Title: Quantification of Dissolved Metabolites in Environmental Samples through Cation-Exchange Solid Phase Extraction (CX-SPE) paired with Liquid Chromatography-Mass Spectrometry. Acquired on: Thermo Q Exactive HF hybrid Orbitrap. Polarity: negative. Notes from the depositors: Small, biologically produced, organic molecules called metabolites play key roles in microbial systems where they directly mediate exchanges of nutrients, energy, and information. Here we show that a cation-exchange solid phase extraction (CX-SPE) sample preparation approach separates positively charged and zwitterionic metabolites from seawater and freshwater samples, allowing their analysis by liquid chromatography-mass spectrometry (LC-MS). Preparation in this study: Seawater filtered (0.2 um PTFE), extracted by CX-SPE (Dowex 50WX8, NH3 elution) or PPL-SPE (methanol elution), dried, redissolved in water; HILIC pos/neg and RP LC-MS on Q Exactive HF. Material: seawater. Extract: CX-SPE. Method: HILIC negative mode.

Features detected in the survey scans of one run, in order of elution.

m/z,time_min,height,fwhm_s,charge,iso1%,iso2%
151.051,7.44,4.0e4,49,-,-,-
112.039,7.46,7.2e4,23,-,-,-
138.030,7.46,5.8e4,8,-,-,-
221.082,7.46,5.4e4,54,-,-,-
144.066,7.47,1.1e5,25,-,-,-
61.004,7.47,4.1e4,12,-,-,-
139.975,7.47,4.0e4,36,-,-,-
191.997,7.49,8.7e4,9,-,-,-
140.046,7.49,4.8e4,43,-,-,-
124.001,7.49,4.6e4,34,-,-,-
130.050,7.51,8.0e4,24,-,-,-
560.876,7.51,4.6e4,7,-,-,-
122.035,7.52,2.3e5,3,-,-,-
108.019,7.52,1.4e5,6,-,-,-
123.067,7.52,1.3e5,10,-,-,-
94.029,7.52,1.2e5,19,-,-,-
76.987,7.52,1.0e5,6,-,-,-
152.046,7.52,9.0e4,12,-,-,-
109.051,7.52,7.5e4,9,-,-,-
79.029,7.52,7.0e4,10,-,-,-
92.032,7.52,5.0e4,39,-,-,-
84.044,7.52,4.9e4,13,-,-,-
237.090,7.52,4.6e4,29,-,-,-
152.002,7.54,1.0e5,14,-,-,-
194.502,7.54,6.1e4,17,-,-,-
161.045,7.54,4.9e4,11,-,-,-
310.130,7.54,4.6e4,77,-,-,-
152.986,7.55,2.9e5,12,-,-,-
168.992,7.55,6.9e4,14,-,-,-
126.019,7.55,4.7e4,25,-,-,-
122.024,7.55,4.1e4,7,-,-,-
200.057,7.57,4.0e4,11,-,-,-
79.956,7.58,2.8e5,16,-,-,-
135.067,7.58,1.3e5,4,-,-,-
379.138,7.58,4.0e4,59,-,-,-
471.943,7.60,3.9e4,26,-,-,-
95.975,7.61,1.9e5,22,-,-,-
178.996,7.61,6.1e4,19,-,-,-
93.972,7.63,1.4e5,11,-,-,-
153.030,7.63,4.2e4,7,-,-,-
117.018,7.63,4.2e4,13,-,-,-
119.034,7.65,1.5e5,19,-,-,-
183.052,7.65,1.2e5,19,-,-,-
184.001,7.65,9.1e4,13,-,-,-
139.982,7.65,5.1e4,27,-,-,-
212.018,7.66,7.1e4,52,-,-,-
419.187,7.66,4.8e4,56,-,-,-
207.050,7.66,4.6e4,67,-,-,-
180.033,7.66,3.9e4,8,-,-,-
173.990,7.68,1.1e5,11,-,-,-
181.986,7.68,5.5e4,14,-,-,-
116.071,7.68,4.6e4,22,-,-,-
98.966,7.68,4.0e4,30,-,-,-
194.973,7.69,2.9e5,11,-,-,-
167.053,7.69,1.5e5,23,-,-,-
346.957,7.69,7.5e4,8,-,-,-
94.997,7.69,5.1e4,20,-,-,-
196.024,7.69,4.6e4,7,-,-,-
164.046,7.69,4.6e4,5,-,-,-
257.240,7.69,4.2e4,4,-,-,-
384.080,7.72,1.7e5,9,-,-,-
122.035,7.72,1.6e5,5,-,-,-
61.027,7.72,6.5e4,50,-,-,-
234.966,7.72,6.0e4,7,-,-,-
122.071,7.72,5.0e4,32,-,-,-
84.044,7.72,4.6e4,17,-,-,-
162.030,7.72,4.4e4,9,-,-,-
194.013,7.74,1.1e5,12,-,-,-
184.085,7.74,6.5e4,8,-,-,-
123.067,7.74,5.6e4,19,-,-,-
155.984,7.75,6.4e4,18,-,-,-
146.045,7.75,3.9e4,16,-,-,-
122.085,7.80,4.9e4,12,-,-,-
61.001,7.82,2.7e5,17,-,-,-
123.901,7.82,1.4e5,57,-,-,-
109.991,7.82,7.5e4,32,-,-,-
132.029,7.82,5.6e4,31,-,-,-
139.998,7.83,1.1e5,10,-,-,-
140.985,7.85,1.4e5,34,-,-,-
190.991,7.86,5.6e4,18,-,-,-
61.036,7.86,5.0e4,17,-,-,-
160.497,7.88,5.1e4,15,-,-,-
119.975,7.89,8.1e4,8,-,-,-
94.962,7.89,4.9e4,66,-,-,-
160.018,7.92,6.1e4,13,-,-,-
94.997,7.92,4.7e4,20,-,-,-
166.093,7.92,4.1e4,217,-,-,-
125.899,7.94,6.5e4,29,-,-,-
141.961,7.96,1.3e5,13,-,-,-
102.019,7.96,7.0e4,14,-,-,-
215.013,7.96,5.4e4,7,-,-,-
61.010,7.96,5.1e4,20,-,-,-
393.010,7.96,4.0e4,305,-,-,-
98.955,7.97,7.9e4,13,-,-,-
69.008,7.97,5.8e4,26,-,-,-
331.029,8.02,4.1e4,11,-,-,-
93.008,8.03,1.0e5,8,-,-,-
227.997,8.03,6.8e4,9,-,-,-
76.987,8.03,5.6e4,19,-,-,-
122.035,8.05,1.4e5,6,-,-,-
